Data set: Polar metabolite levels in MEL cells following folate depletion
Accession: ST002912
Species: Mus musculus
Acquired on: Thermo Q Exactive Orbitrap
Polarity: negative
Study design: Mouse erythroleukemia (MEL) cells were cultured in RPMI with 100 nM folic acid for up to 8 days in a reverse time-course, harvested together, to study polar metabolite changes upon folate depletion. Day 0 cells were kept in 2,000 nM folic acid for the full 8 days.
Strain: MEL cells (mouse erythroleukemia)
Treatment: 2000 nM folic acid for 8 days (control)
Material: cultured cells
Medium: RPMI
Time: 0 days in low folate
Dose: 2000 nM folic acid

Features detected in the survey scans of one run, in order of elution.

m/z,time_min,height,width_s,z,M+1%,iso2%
349.032,6.48,1.2e5,36,-,-,-
124.988,6.48,8.7e4,14,-,-,-
306.065,6.48,8.6e4,26,-,-,-
384.031,6.48,8.5e4,36,-,-,-
128.971,6.48,5.6e4,26,-,-,-
89.034,6.48,4.6e4,23,-,-,-
250.057,6.51,1.3e5,30,-,-,-
146.018,6.51,1.0e5,29,-,-,-
103.004,6.51,8.4e4,51,-,-,-
146.046,6.51,7.8e4,23,-,-,-
171.028,6.51,6.6e4,20,-,-,-
210.034,6.51,5.8e4,27,-,-,-
129.059,6.51,5.6e4,46,-,-,-
255.000,6.51,5.5e4,61,-,-,-
140.036,6.51,4.5e4,32,-,-,-
226.013,6.53,1.8e5,76,-,-,-
129.014,6.53,1.5e5,14,-,-,-
355.053,6.53,1.4e5,35,-,-,-
272.039,6.53,7.3e4,59,-,-,-
130.999,6.53,7.3e4,30,-,-,-
229.001,6.53,6.8e4,33,-,-,-
217.036,6.53,6.5e4,12,-,-,-
156.067,6.53,4.3e4,45,-,-,-
109.041,6.55,4.6e4,7,-,-,-
192.002,6.55,4.4e4,14,-,-,-
191.108,6.55,3.5e4,15,-,-,-
122.025,6.55,3.3e4,19,-,-,-
408.061,6.58,6.2e4,32,-,-,-
267.234,6.58,4.8e4,17,-,-,-
103.040,6.58,4.3e4,19,-,-,-
129.068,6.58,4.2e4,29,-,-,-
149.048,6.58,4.1e4,12,-,-,-
250.987,6.58,4.0e4,12,-,-,-
469.010,6.58,3.6e4,19,-,-,-
123.057,6.58,3.4e4,33,-,-,-
186.974,6.58,3.2e4,13,-,-,-
238.128,6.58,3.0e4,25,-,-,-
192.999,6.60,1.4e5,29,-,-,-
89.028,6.60,1.4e5,28,-,-,-
89.053,6.60,1.2e5,16,-,-,-
